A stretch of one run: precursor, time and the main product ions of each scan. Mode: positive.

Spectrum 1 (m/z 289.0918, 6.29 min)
273.0643:100
121.0642:21
189.0538:20
274.0627:18
289.0905:16
219.0667:16
131.0497:14
263.0791:14
161.0584:13
177.0490:13
280.0815:12
237.0604:12
255.0610:9
245.0650:8

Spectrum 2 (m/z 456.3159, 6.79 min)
356.2380:100
241.1567:84
356.7390:46
259.1674:29
314.1903:22
365.2444:20
453.2255:17
265.1644:16
321.7022:15
314.6920:14
365.7441:13
357.2390:13
454.2305:13
315.1948:11

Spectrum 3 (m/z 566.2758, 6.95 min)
243.1023:100
189.0543:60
268.1695:39
261.1119:37
356.2377:22
266.1543:22
244.1058:19
264.1385:17
212.1082:12
250.1597:11
284.1662:11
190.0589:9
198.1287:9
182.0967:9

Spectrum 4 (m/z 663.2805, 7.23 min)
219.0655:100
220.0687:14
291.1233:13
203.0338:12
273.1125:6
153.1268:3
292.1262:3
221.0704:2
399.1706:2
161.0595:2
233.0822:2
381.1949:2
204.0322:1
274.1145:1

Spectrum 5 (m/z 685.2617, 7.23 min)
313.1054:100
685.2599:84
514.1238:72
515.1291:33
289.0962:31
200.1067:26
240.0051:25
381.1954:20
314.1075:19
254.1517:15
214.0237:12
290.0998:8
297.1091:8
399.1711:7

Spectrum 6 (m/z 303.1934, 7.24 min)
189.0543:100
131.0489:62
177.0506:44
237.0594:37
254.0711:21
228.0562:19
263.0747:19
186.0556:17
147.0317:16
280.0879:16
221.0818:15
255.0616:14
191.0691:14
303.1975:14

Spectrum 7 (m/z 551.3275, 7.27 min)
268.1699:100
219.0658:65
212.1074:26
200.1067:22
269.1730:21
198.1273:18
189.0552:11
182.0967:11
250.1605:10
220.0691:9
266.1551:9
194.0982:6
291.1244:6
243.1017:5

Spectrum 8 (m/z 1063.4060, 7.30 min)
543.1992:100
544.2026:31
283.0937:16
545.2050:7
261.1125:7
262.1166:3
284.0974:2
243.1018:1

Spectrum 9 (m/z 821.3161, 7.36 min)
821.3140:100
561.2105:28
283.0947:11
562.2149:9
543.1986:6
301.1050:5
261.1127:5
189.0549:3
262.1167:3
243.1016:3
284.0960:2
219.0645:2
544.2048:2
563.2225:2

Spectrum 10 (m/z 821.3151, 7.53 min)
821.3138:100
561.2104:26
283.0948:13
562.2108:9
543.2010:8
261.1119:8
301.1051:6
262.1156:5
189.0556:4
243.1027:3
544.2050:3
284.0977:2
244.1056:2
563.2191:2

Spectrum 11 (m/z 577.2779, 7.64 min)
163.0387:100
189.0549:55
243.1012:37
261.1135:25
164.0434:11
135.1166:10
283.0940:9
235.1696:8
175.0387:8
190.0593:7
244.1054:6
201.0557:6
181.1589:5
107.0868:5

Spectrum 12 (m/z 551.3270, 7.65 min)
268.1703:100
212.1076:26
269.1739:24
250.1598:23
200.1072:19
198.1289:18
266.1552:18
182.0966:11
210.0921:10
194.0958:6
533.3170:5
251.1622:5
198.0942:4
267.1576:4

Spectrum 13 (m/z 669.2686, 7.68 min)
283.0952:100
669.2696:85
484.1140:65
485.1188:28
240.0037:19
284.0998:15
622.0278:7
486.1246:6
409.1653:5
214.0232:5
241.0077:4
266.0931:4
267.0952:4
196.0149:4

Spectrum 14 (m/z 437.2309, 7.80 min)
283.0950:100
435.2133:74
284.0962:23
437.2269:20
219.1764:15
313.2721:11
241.0511:7
260.0578:6
251.0445:6
217.1619:6
220.1820:4
177.0517:4
147.1155:4
229.1614:4

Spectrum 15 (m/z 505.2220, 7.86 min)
189.0547:100
190.0603:35
243.1012:34
245.1159:30
502.3594:28
261.1164:11
288.0884:10
503.3664:8
153.1261:7
244.1036:6
286.0696:6
247.1722:6
287.0774:5
131.0512:5

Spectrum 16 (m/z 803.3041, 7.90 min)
803.3033:100
543.1996:53
544.2022:15
283.0941:13
243.1014:6
545.2040:4
261.1122:3
244.1055:3
262.1155:2
284.0975:2
189.0537:2
190.0576:1
245.1081:1
263.1177:1

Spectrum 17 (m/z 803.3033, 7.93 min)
803.3039:100
543.2001:67
544.2033:22
283.0945:18
243.1028:6
545.2084:5
244.1053:4
284.0985:4
261.1138:3
189.0556:3
262.1146:2
190.0596:1
245.1085:1
263.1189:1

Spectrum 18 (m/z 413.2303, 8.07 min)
413.2307:100
189.0555:55
261.1128:17
203.1050:16
283.0955:15
243.1007:12
378.4054:12
221.1161:11
189.0887:10
284.0998:10
131.0490:9
411.2025:8
235.1724:8
325.1819:6

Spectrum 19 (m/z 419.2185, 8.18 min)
419.2194:100
283.0919:93
284.0983:23
389.0871:8
269.0582:7
177.0492:6
189.0580:6
336.0922:5
260.0507:4
285.1028:4
309.1243:4
183.0426:3
335.0894:3
390.1694:3

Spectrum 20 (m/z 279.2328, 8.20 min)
189.0547:100
131.0483:62
190.0569:22
159.0452:13
95.0866:10
132.0521:7
201.0543:6
109.1008:5
187.0358:5
243.0995:5
173.0604:4
81.0675:4
219.1761:4
244.1074:4

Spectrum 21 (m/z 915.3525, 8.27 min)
915.3582:100
714.3368:30
561.2095:25
533.2139:19
637.2394:17
715.3365:14
284.1004:9
261.1133:9
562.2098:8
454.2312:8
913.3411:8
283.0957:8
713.3279:7
472.1511:7

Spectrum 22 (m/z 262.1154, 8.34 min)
131.0493:100
189.0546:84
132.0530:14
190.0567:13
103.0542:10
159.0460:8
161.0584:7
177.0544:4
115.0539:2
187.0389:2
133.0645:2
201.0582:2
173.0661:2
147.0428:2

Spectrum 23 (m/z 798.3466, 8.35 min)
261.1127:100
189.0546:54
243.1014:49
521.2168:18
262.1147:16
283.0939:10
543.2001:9
244.1040:8
522.2209:7
279.1225:5
190.0576:5
449.1593:4
781.3212:3
203.0707:3

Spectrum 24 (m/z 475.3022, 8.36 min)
177.0545:100
363.1734:46
307.1096:43
251.0472:42
145.0309:37
308.1119:13
178.0594:12
364.1777:8
117.0331:7
252.0488:6
475.2955:5
147.1152:5
419.2437:4
437.3047:4

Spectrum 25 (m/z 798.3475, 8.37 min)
261.1121:100
189.0546:56
243.1006:50
521.2189:22
262.1152:19
283.0945:14
543.2041:10
190.0578:8
522.2191:7
244.1054:7
781.3213:5
449.1611:5
279.1284:4
263.1182:3

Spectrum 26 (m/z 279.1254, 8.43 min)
189.0552:100
131.0496:42
190.0579:13
159.0457:7
132.0524:5
243.1021:5
191.0599:3
244.1060:3
187.0410:3
103.0581:2
219.1726:2
149.0242:2
177.0538:2
161.0568:2

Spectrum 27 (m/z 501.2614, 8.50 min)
283.0943:100
501.2618:37
284.0974:19
499.3758:5
285.1017:2
287.0764:2
283.0230:1

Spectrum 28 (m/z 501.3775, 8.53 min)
501.3768:100
499.3752:20
287.0801:9
283.0967:7
288.0863:2
286.0731:2
272.0510:1
284.0951:1
272.0911:1

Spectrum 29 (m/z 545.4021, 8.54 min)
283.0941:100
545.4019:33
284.0996:14
485.3660:5
109.1025:5
543.3719:4

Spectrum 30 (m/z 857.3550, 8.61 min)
857.3522:100
543.2004:30
544.2018:10
515.2063:7
695.3184:7
283.0947:6
283.0175:5
696.3279:4
697.3198:3
261.1097:3
243.1050:3
597.2449:2
601.5198:2
545.2062:2

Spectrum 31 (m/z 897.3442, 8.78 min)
897.3461:100
543.1996:57
696.3240:53
515.2048:48
544.2045:26
697.3276:18
695.3203:18
516.2081:13
283.0963:13
628.2675:8
507.2734:7
545.2097:6
353.1368:6
698.3422:6

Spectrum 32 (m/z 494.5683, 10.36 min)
494.5690:100
381.8005:6
283.0918:4

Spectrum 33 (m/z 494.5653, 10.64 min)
494.5626:100
336.8025:9
318.7982:5

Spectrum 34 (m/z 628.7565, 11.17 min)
628.7581:100
447.2930:6
190.9020:4
563.3726:4
203.0523:4
283.0888:4
366.1093:3
505.3272:3
622.4191:3

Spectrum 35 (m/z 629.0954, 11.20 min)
629.0927:100
380.2491:6
409.2623:5
467.3105:5
283.0963:5
409.7618:5
505.3368:5
563.3596:4
117.0915:4
447.2840:3
365.1112:3
389.2598:3
351.2209:2
438.2872:2

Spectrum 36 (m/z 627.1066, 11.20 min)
624.0338:100
389.2497:17
505.3378:13
542.0110:13
365.1169:13
409.2677:11
447.2903:11
563.3828:11
351.7288:10
621.4153:10
283.0959:10
624.3753:10
438.7872:9
467.3024:9

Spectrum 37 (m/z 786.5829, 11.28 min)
786.5829:100
526.3315:22
527.3361:8
268.0927:4
283.0936:4
528.3467:4
184.0760:2
390.2089:2
783.5353:2
650.4621:2
322.1448:2
334.1495:2
323.1481:2
270.1117:2

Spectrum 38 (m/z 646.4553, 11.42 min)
389.2532:100
283.0948:86
447.2988:72
467.3161:60
409.2691:51
380.7488:50
438.2820:50
313.1992:45
233.1706:44
622.4139:44
140.9058:43
563.3697:43
380.2535:42

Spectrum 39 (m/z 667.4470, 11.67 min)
667.4477:100
510.3199:8
475.2778:7
380.2486:7
283.0934:7
394.2419:6
533.3251:6
652.1171:6
423.2661:6
438.2828:5
651.7678:5
313.1989:4
365.1154:4
447.2966:4

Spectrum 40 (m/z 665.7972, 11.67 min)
87.0431:100
651.7680:91
563.3789:90
475.2799:87
365.1072:84
359.2127:84
652.1042:84
423.2675:74
136.0634:71
447.2980:71
157.1113:71
651.4190:66
409.7831:64

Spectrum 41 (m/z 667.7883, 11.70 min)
667.7857:100
651.7645:10
186.1227:6
563.3755:6
452.2827:5
533.3331:5
651.4346:5
409.2653:5
342.2232:4
283.0969:4
389.2517:4
652.1099:4
447.2950:4
496.3373:4

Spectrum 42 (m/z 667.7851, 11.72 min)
667.7884:100
505.3320:6
438.2905:5
651.7659:4
533.3313:4
621.4158:4
447.2948:4
409.7769:4
651.4454:3
525.3462:3
409.2626:3
525.8570:3
283.0994:3
563.3806:3

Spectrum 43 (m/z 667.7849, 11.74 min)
667.7899:100
438.2825:6
447.2897:6
467.3043:5
496.3327:5
563.3862:4
365.1082:3
409.2690:3
389.2503:3
505.3298:3
175.1320:3
197.1225:3
311.2957:3
417.2485:3

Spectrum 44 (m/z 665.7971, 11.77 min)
495.2691:100
447.2910:70
467.3121:67
438.7932:54
409.2686:53
389.2506:48
438.2911:47
663.4736:44
136.0607:43
551.3317:42
331.2129:41
563.3744:40
651.4449:38
380.2390:37

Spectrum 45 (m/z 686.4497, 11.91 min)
686.4489:100
283.0964:9
417.2505:6
394.2448:5
423.2636:5
533.3345:4
481.3085:4
359.2024:4
670.7850:4
649.4065:4
452.7782:4
671.1102:4
452.2770:4
481.8095:3

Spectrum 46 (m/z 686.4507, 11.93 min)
686.4482:100
671.1163:9
510.3290:8
475.2871:7
283.0964:6
423.2661:6
525.3544:6
670.7780:6
683.4399:5
452.2835:5
87.0435:5
409.2695:5
447.2929:4
394.2418:4

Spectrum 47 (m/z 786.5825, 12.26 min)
786.5829:100
526.3316:24
527.3358:8
268.0964:7
390.2030:3
322.1442:3
270.1100:3
528.3420:3
582.3936:2
336.1613:2
402.2042:2
391.2129:1
594.3995:1
334.1454:1

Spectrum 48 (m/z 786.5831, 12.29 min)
786.5821:100
526.3323:25
527.3350:9
268.0980:7
390.2070:3
528.3420:3
322.1455:3
582.3950:2
270.1114:2
391.2119:2
269.1013:1
583.3945:1
458.2698:1
336.1612:1

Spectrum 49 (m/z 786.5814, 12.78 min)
786.5818:100
526.3323:25
527.3362:9
268.0977:7
528.3419:4
322.1452:3
402.2067:2
390.2064:2
582.3964:2
270.1138:2
269.1005:2
458.2686:2
594.3909:1
583.4012:1

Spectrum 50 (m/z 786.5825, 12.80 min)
786.5810:100
526.3328:26
527.3342:10
268.0976:7
390.2076:3
322.1435:3
270.1118:3
528.3448:3
582.3912:2
336.1586:2
402.2062:1
458.2681:1
391.2108:1
334.1434:1

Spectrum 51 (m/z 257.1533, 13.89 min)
131.0499:100
189.0538:61
103.0551:14
159.0441:12
131.0223:4
177.0554:4

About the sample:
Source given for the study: food metagenome
Mass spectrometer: maXis
Preparation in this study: Standard ethanol extraction; C18 reversed-phase UHPLC; Bruker maXis Impact QTOF, positive polarity data-dependent LC-MS/MS.
Sample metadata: extract: ethanol; method: dilution 1x
Dataset: GFOP - Food - Plate16 fruit/veg
